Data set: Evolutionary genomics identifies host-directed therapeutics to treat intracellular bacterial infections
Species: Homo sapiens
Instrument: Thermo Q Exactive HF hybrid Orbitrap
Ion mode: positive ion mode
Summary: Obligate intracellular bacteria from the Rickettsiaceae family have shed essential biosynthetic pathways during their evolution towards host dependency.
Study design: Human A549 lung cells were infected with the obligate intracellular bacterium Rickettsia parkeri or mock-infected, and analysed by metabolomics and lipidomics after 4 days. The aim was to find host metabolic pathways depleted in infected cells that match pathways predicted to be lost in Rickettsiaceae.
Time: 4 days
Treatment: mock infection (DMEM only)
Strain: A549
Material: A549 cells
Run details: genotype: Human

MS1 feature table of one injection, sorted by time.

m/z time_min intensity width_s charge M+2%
243.1827 6.28 5.3e5 2 2 -
214.0995 6.28 3.4e5 3 - -
214.0774 6.28 2.9e5 2 - -
112.1120 6.29 1.0e6 16 - -
350.2070 6.29 7.7e5 3 1 -
110.0712 6.29 5.8e5 8 - -
210.0582 6.29 2.4e5 26 - -
93.0738 6.29 8.7e5 20 - -
138.0428 6.30 6.7e5 19 - -
85.0283 6.30 6.1e5 5 - -
100.1120 6.30 2.9e5 13 - -
263.1421 6.31 1.5e6 4 1 -
314.1456 6.31 1.4e6 9 1 -
538.1718 6.31 1.3e6 8 - -
219.1362 6.31 6.4e5 5 - -
253.1278 6.31 3.2e5 5 - -
313.1252 6.32 2.0e6 8 - -
531.2229 6.32 3.6e5 3 - -
214.0799 6.32 4.7e5 23 - -
327.1408 6.32 4.6e5 9 - -
77.0390 6.32 3.1e5 11 - -
232.1290 6.34 6.5e5 5 - -
270.1544 6.34 5.9e5 6 - -
271.0926 6.34 3.2e5 11 - -
67.2708 6.34 3.0e5 18 - -
67.2719 6.34 2.3e5 18 - -
316.2228 6.34 8.4e5 3 - -
327.0078 6.34 4.2e5 90 - -
539.1736 6.34 2.5e5 7 - -
60.0558 6.35 1.6e6 3 - -
307.0436 6.35 1.2e6 17 - -
559.1503 6.35 9.7e5 14 1 -
412.2090 6.35 4.2e5 9 1 -
300.1299 6.35 3.5e5 5 - -
344.1562 6.35 3.0e5 5 - -
95.0491 6.35 2.5e5 22 - -
575.1241 6.36 2.8e5 16 - -
177.0868 6.37 6.8e5 9 - -
204.0978 6.37 2.8e5 5 - -
565.2072 6.37 2.5e5 4 - -
100.0756 6.38 2.0e6 7 - -
283.1762 6.38 8.0e5 6 1 -
292.0732 6.38 4.6e5 17 - -
328.2227 6.38 3.9e5 16 - -
234.1446 6.38 3.6e5 4 - -
215.0483 6.39 1.7e6 10 1 -
187.0535 6.39 9.7e5 10 1 6
304.1653 6.39 7.7e5 3 1 -
540.3291 6.39 2.8e5 4 - -
225.0844 6.39 2.4e6 5 1 -
297.1265 6.39 1.3e6 4 1 6
248.1603 6.39 1.1e6 6 1 -
114.0549 6.39 1.0e6 6 - -
241.0583 6.39 6.0e5 5 - -
592.2941 6.39 3.5e5 3 1 -
247.1399 6.39 3.4e5 6 - -
427.1797 6.39 2.7e5 3 - -
328.0042 6.39 2.5e5 7 - -
420.1371 6.40 1.1e6 8 - -
546.2815 6.40 3.9e5 4 1 -
100.0756 6.41 1.9e6 12 - -
90.0549 6.41 1.8e6 3 - -
185.0920 6.41 2.9e5 10 - -
276.1803 6.41 2.3e5 4 - -
234.0970 6.42 2.8e5 21 - -
302.1709 6.42 2.5e5 4 - -
316.2228 6.43 1.7e6 3 1 -
106.0862 6.43 1.3e6 11 1 -
116.0706 6.43 5.9e5 28 - -
362.2082 6.43 2.9e5 3 1 -
198.1764 6.43 2.5e5 34 - -
291.1006 6.43 1.2e6 8 1 6
522.2822 6.43 5.3e5 5 1 -
221.1130 6.43 4.1e5 7 - -
625.3336 6.43 2.9e5 4 - -
548.2967 6.43 2.7e5 8 1 -
431.7970 6.43 2.6e5 2 2 -
529.2251 6.43 2.6e5 3 - -
346.2333 6.43 2.5e5 3 - -
196.1799 6.43 2.3e5 7 - -
191.1025 6.44 1.1e6 6 1 -
363.2890 6.44 8.7e5 4 1 -
114.0661 6.44 6.8e5 21 - -
86.0600 6.44 5.6e5 9 - -
703.5743 6.44 5.0e5 5 1 -
471.3539 6.44 4.0e5 4 1 -
304.1864 6.44 3.8e5 2 - -
603.3530 6.44 3.7e5 3 1 -
605.3081 6.44 2.9e5 4 1 19
640.3452 6.45 2.5e6 4 1 14
623.3186 6.45 1.6e6 4 1 -
309.1376 6.45 3.8e5 4 - -
337.1421 6.45 2.7e5 9 - -
103.0865 6.46 2.7e5 5 - -
61.0398 6.46 6.3e5 5 - -
104.0818 6.46 4.5e5 5 - -
512.3342 6.46 4.5e5 3 1 -
104.0706 6.46 2.4e5 10 - -
496.2666 6.47 2.3e6 4 1 -
214.1013 6.47 3.8e5 8 - -
638.3296 6.48 8.8e5 4 1 -
303.1057 6.48 6.2e5 3 1 -
621.3028 6.48 6.0e5 4 1 -
244.1290 6.48 3.2e5 5 - -
141.1134 6.49 1.1e6 20 - -
174.0385 6.49 7.1e5 3 - -
164.1280 6.49 6.3e5 7 1 -
153.0538 6.49 5.5e5 5 - -
122.0811 6.49 4.0e5 14 - -
331.1973 6.49 3.8e5 5 - -
196.0939 6.49 3.7e5 4 - -
339.2890 6.49 3.7e5 3 - -
614.3291 6.49 3.6e5 3 1 -
597.3030 6.49 3.3e5 3 1 -
361.2733 6.49 2.7e5 3 1 -
167.0813 6.49 2.5e5 6 - -
499.2509 6.50 9.7e5 3 1 -
433.2650 6.50 4.8e5 3 - -
145.1334 6.50 2.5e5 3 - -
382.2193 6.50 2.2e6 3 1 -
498.2824 6.50 1.6e6 3 1 -
461.3330 6.50 6.9e5 2 - -
275.2075 6.50 2.6e5 3 - -
86.0964 6.51 4.8e5 15 - -
232.1675 6.51 4.6e5 3 - -
214.0772 6.52 4.7e5 23 - -
332.1813 6.52 3.5e5 4 1 26
509.3346 6.53 2.8e5 3 1 -
831.4966 6.53 2.4e5 2 1 -
341.3047 6.53 3.5e5 3 1 -
229.0640 6.53 3.3e5 10 - -
375.2234 6.53 2.4e5 3 - -
316.2228 6.54 4.1e5 4 - -
269.0953 6.54 2.6e5 5 1 -
166.0862 6.54 2.4e5 5 - -
118.0862 6.55 1.6e6 48 - -
581.3082 6.55 6.8e5 3 1 -
599.3187 6.55 1.5e6 3 1 -
616.3452 6.55 1.1e6 3 1 -
259.1286 6.55 4.7e5 2 1 -
77.0390 6.55 2.4e5 10 - -
119.0684 6.56 3.6e5 20 - -
218.1134 6.56 2.8e5 3 - -
571.2871 6.56 2.6e5 3 1 -
150.1124 6.57 1.4e6 4 - -
268.1036 6.57 2.3e5 4 - -
215.0483 6.58 1.5e6 3 - -
146.1174 6.58 6.6e5 8 - -
61.0398 6.58 5.8e5 12 - -
274.1647 6.58 2.4e5 3 1 -
196.1589 6.58 2.4e5 32 - -
329.1493 6.58 2.0e6 3 1 2
295.1649 6.58 7.5e5 4 1 -
313.1326 6.58 4.6e5 3 1 -
196.1611 6.58 2.4e5 8 - -
573.3030 6.59 9.9e5 3 1 -
577.3633 6.59 7.8e5 2 2 -
555.2925 6.59 4.5e5 3 1 -
590.3294 6.59 3.0e5 3 1 -
100.0756 6.60 1.6e6 14 - -
292.1023 6.60 5.3e5 3 - -
274.0918 6.60 3.8e5 2 1 -
150.1124 6.60 1.5e6 4 1 -
214.1016 6.62 3.0e5 4 - -
495.2380 6.64 3.8e5 3 1 -
360.2015 6.64 2.2e5 3 1 -
112.1120 6.65 4.4e5 13 - -
129.1021 6.65 4.7e5 3 1 -
461.2536 6.67 2.9e5 4 1 -
102.1277 6.69 6.1e5 8 - -
553.0584 6.69 4.0e5 10 - -
551.0614 6.69 2.9e5 7 - -
338.0498 6.70 4.9e5 9 - -
554.0568 6.70 4.2e5 8 1 -
179.0404 6.70 2.7e5 10 - -
448.0504 6.70 2.5e5 10 1 -
446.0533 6.70 4.2e5 11 - -
118.0651 6.71 2.5e6 4 - -
710.0706 6.71 2.4e5 11 - -
709.0724 6.73 2.2e6 11 - -
265.1116 6.73 1.8e6 3 1 4
714.0644 6.73 5.9e5 10 - -
707.0753 6.73 5.6e5 11 1 -
552.0597 6.73 4.7e5 10 - -
122.0712 6.73 3.7e5 3 - -
719.0575 6.74 9.5e5 12 1 31
499.0566 6.74 4.1e5 11 - -
340.0470 6.74 3.4e5 10 - -
177.0434 6.74 2.3e5 11 - -
131.1178 6.75 1.4e6 2 1 -
444.0563 6.75 3.7e5 11 - -
497.0596 6.75 3.0e5 11 - -
501.0537 6.75 2.7e5 11 - -
665.3056 6.75 3.2e5 3 1 -
118.0651 6.77 2.2e6 3 - -
247.1109 6.77 6.6e5 3 1 -
249.1265 6.77 5.8e5 3 1 -
158.1175 6.79 5.3e5 7 - -
118.0651 6.80 2.1e6 6 - -
128.1309 6.80 6.2e5 2 - -
276.1804 6.80 2.7e5 3 1 -
188.0705 6.80 1.8e6 5 1 -
209.1221 6.80 5.8e5 4 - -
192.0956 6.81 1.0e6 4 - -
193.1023 6.81 4.3e5 4 1 -
191.0893 6.81 2.4e5 4 - -
128.1309 6.82 8.8e5 2 - -
74.0964 6.82 6.3e5 4 - -
120.0808 6.84 2.6e6 5 1 -
728.0044 6.84 2.4e5 9 - -
128.1310 6.85 1.5e6 3 1 -
730.0018 6.85 9.9e5 10 - -
173.1301 6.85 4.7e5 5 - -
194.1175 6.85 4.0e5 3 - -
572.9892 6.85 2.7e5 9 - -
573.9879 6.85 2.6e5 8 - -
732.9971 6.85 2.5e5 10 - -
79.9897 6.86 1.0e6 7 - -
122.9245 6.86 2.6e5 5 - -
234.1253 6.86 2.3e5 6 1 -
116.8908 6.87 1.3e6 5 - -
252.0453 6.88 1.4e6 6 1 9
186.8282 6.88 8.6e5 5 - -
262.7579 6.88 3.0e5 5 - -
796.7837 6.88 2.8e5 4 - -
771.8605 6.88 2.8e5 5 - -
754.9252 6.88 1.6e6 6 1 87
752.9281 6.88 1.3e6 6 1 -
758.9195 6.88 7.8e5 7 1 54
775.8546 6.88 7.6e5 4 1 85
188.8254 6.88 7.1e5 5 - -
750.9310 6.88 6.5e5 6 - -
773.8575 6.88 5.7e5 5 1 -
779.8488 6.88 3.9e5 5 - -
260.7606 6.88 3.1e5 4 - -
584.4528 6.88 2.3e5 7 - -
118.0651 6.90 1.5e6 2 - -
100.0757 6.90 8.1e5 5 - -
733.9959 6.90 2.5e6 10 1 90
574.9863 6.90 2.4e5 8 - -
731.9988 6.91 2.2e6 10 - -
132.1018 6.91 1.3e6 1 - -
737.9900 6.91 1.3e6 10 1 42
562.5246 6.91 3.1e5 4 - -
563.5231 6.91 2.7e5 5 - -
358.9793 6.91 2.5e5 10 - -
561.5260 6.91 2.5e5 3 - -
564.5216 6.91 2.3e5 5 - -
158.1175 6.93 1.2e6 4 1 -
717.0607 6.94 2.2e6 5 1 42
709.0725 6.94 2.0e6 5 1 -
707.0755 6.94 4.8e5 5 1 -
338.0499 6.94 4.4e5 5 - -
499.0566 6.94 3.5e5 5 - -
554.0570 6.94 3.4e5 3 1 38
552.0597 6.94 3.3e5 4 - -
444.0564 6.94 3.3e5 4 1 109
553.0586 6.94 3.1e5 4 - -
721.0551 6.94 3.0e5 5 - -
501.0537 6.94 2.5e5 4 - -
177.0434 6.94 2.3e5 5 - -
448.0504 6.94 2.3e5 4 - -
74.0964 6.95 4.8e5 3 - -
340.0471 6.95 3.6e5 4 - -
118.0651 6.95 1.9e6 3 - -
214.0847 6.98 5.4e5 2 - -
214.0800 6.98 2.9e5 4 - -
244.0928 6.98 4.6e5 5 - -
112.0505 6.98 4.1e5 5 - -
144.9821 6.99 5.1e5 7 - -
83.0604 6.99 4.7e5 17 - -
113.1073 6.99 2.8e5 5 - -
214.1005 7.00 2.6e5 4 - -
133.1052 7.00 2.5e6 3 1 -
87.0998 7.00 3.7e5 4 - -
146.9803 7.00 3.2e5 6 - -
204.9445 7.01 3.3e5 2 - -
203.3060 7.01 3.1e5 3 - -
336.6904 7.01 2.7e5 8 - -
260.7606 7.01 2.5e5 9 - -
754.9244 7.01 2.5e5 5 - -
145.0495 7.01 2.3e5 4 - -
188.8255 7.02 2.6e5 9 - -
85.0284 7.03 2.0e6 3 - -
205.1207 7.03 1.4e6 3 - -
242.0788 7.03 8.1e5 3 - -
206.1355 7.03 7.0e5 4 - -
447.2379 7.03 3.5e5 3 - -
195.1572 7.03 3.0e5 25 - -
252.0452 7.04 6.7e5 6 - -
134.0270 7.04 4.8e5 5 - -
162.0760 7.04 4.3e5 13 - -
295.1652 7.04 2.9e5 6 - -
243.1703 7.05 4.6e5 4 - -
72.0808 7.05 4.5e5 27 - -
258.1082 7.06 4.3e5 3 - -
106.0862 7.07 1.8e6 4 1 -
186.0689 7.07 6.2e5 3 - -
93.0738 7.07 3.9e5 10 - -
79.9897 7.07 3.5e5 9 - -
186.8281 7.07 2.3e5 7 - -
114.8926 7.09 9.9e5 10 - -
102.1277 7.09 8.2e5 27 - -
119.0815 7.09 7.1e5 3 - -
303.1482 7.09 2.5e5 3 1 -
106.0863 7.10 2.5e6 3 1 -
313.0963 7.10 9.0e5 3 1 -
83.0604 7.10 7.1e5 22 - -
428.2041 7.10 4.4e5 4 1 -
104.1070 7.10 3.0e5 14 - -
90.0550 7.10 2.8e5 26 - -
214.1014 7.11 2.7e5 4 - -
214.0799 7.11 2.6e5 4 - -
186.1124 7.11 2.2e6 4 1 -
130.0862 7.14 8.4e5 2 - -
267.1548 7.15 2.3e5 9 - -
186.0759 7.15 1.2e6 6 - -
69.0699 7.15 7.1e5 4 - -
313.1431 7.15 6.7e5 27 - -
217.1658 7.15 5.9e5 2 - -
138.0549 7.15 5.5e5 6 - -
144.0654 7.15 5.1e5 11 - -
233.1121 7.15 4.5e5 15 - -
141.1134 7.15 3.1e5 21 - -
196.1589 7.15 2.3e5 7 - -
353.1915 7.16 2.0e6 4 1 -
100.0757 7.16 1.3e6 8 - -
241.1118 7.16 4.1e5 3 - -
121.1048 7.16 3.7e5 2 - -
223.1005 7.16 2.7e5 7 - -
265.1214 7.17 5.8e5 5 - -
262.0509 7.18 5.8e5 5 - -
280.0740 7.18 3.8e5 3 - -
271.0688 7.18 3.1e5 3 - -
306.0805 7.19 5.4e5 4 - -
313.1213 7.19 3.4e5 5 - -
199.1806 7.19 2.6e5 26 - -
149.0232 7.19 2.5e5 24 - -
182.9850 7.19 2.5e5 21 - -
235.1649 7.20 2.2e6 2 1 -
176.1392 7.20 1.9e6 2 - -
115.0865 7.20 1.3e6 3 - -
162.1235 7.20 3.7e5 3 - -
605.1454 7.20 3.3e5 3 - -
96.0444 7.20 2.8e5 24 - -
95.0491 7.20 2.6e5 27 - -
117.7264 7.20 2.5e5 4 - -
77.0390 7.20 2.4e5 8 - -
225.1170 7.20 2.4e6 4 1 -
118.1104 7.20 2.1e6 4 3 -
140.0681 7.20 6.8e5 3 - -
329.0049 7.20 3.1e5 25 - -
281.1493 7.20 2.9e5 6 - -
126.0548 7.20 2.7e5 18 - -
479.2609 7.21 2.4e6 3 1 -
283.1497 7.21 5.1e5 6 - -
203.0314 7.22 4.6e5 5 - -
214.1010 7.22 3.4e5 6 - -
198.1764 7.22 2.6e5 27 - -
224.2006 7.22 2.4e5 26 - -
144.1019 7.24 1.1e6 3 - -
160.0426 7.24 2.7e5 3 - -
175.0535 7.24 2.7e5 9 - -
237.1232 7.25 1.5e6 6 1 -
88.0757 7.25 7.5e5 14 - -
163.0535 7.25 4.1e5 4 - -
158.1002 7.25 3.0e5 4 - -
306.1116 7.26 4.9e5 4 1 -
344.0675 7.26 4.2e5 4 - -
320.0271 7.26 2.7e5 5 - -
182.0559 7.27 4.2e5 4 - -
206.1022 7.28 1.5e6 3 1 -
62.0602 7.28 1.3e6 3 - -
196.1611 7.28 2.3e5 7 - -
100.0757 7.28 1.5e6 2 - -
469.2003 7.28 4.8e5 2 1 -
117.1022 7.28 4.6e5 5 - -
300.1917 7.28 3.9e5 7 - -
336.0010 7.28 3.3e5 4 - -
182.1023 7.28 3.1e5 4 - -
114.0661 7.29 7.9e5 12 - -
89.0709 7.30 9.6e5 2 - -
74.0600 7.30 4.9e5 16 - -
401.2505 7.31 9.0e5 3 1 -
106.0863 7.33 9.7e5 4 1 -
89.0709 7.33 1.2e6 3 1 -
72.0444 7.33 6.1e5 5 - -
74.0601 7.33 5.5e5 6 - -
130.1590 7.34 6.5e5 21 - -
116.0706 7.34 4.1e5 22 - -
435.2713 7.34 2.4e5 5 - -
100.1121 7.34 2.3e5 13 - -
92.0369 7.34 2.3e5 5 - -
227.0428 7.35 8.5e5 2 - -
189.0870 7.35 5.5e5 2 - -
104.0528 7.35 3.8e5 1 - -
114.0550 7.35 2.4e5 3 - -
313.0964 7.35 2.2e5 4 - -
133.0318 7.35 2.6e6 2 1 -
241.1545 7.35 1.6e6 8 1 -
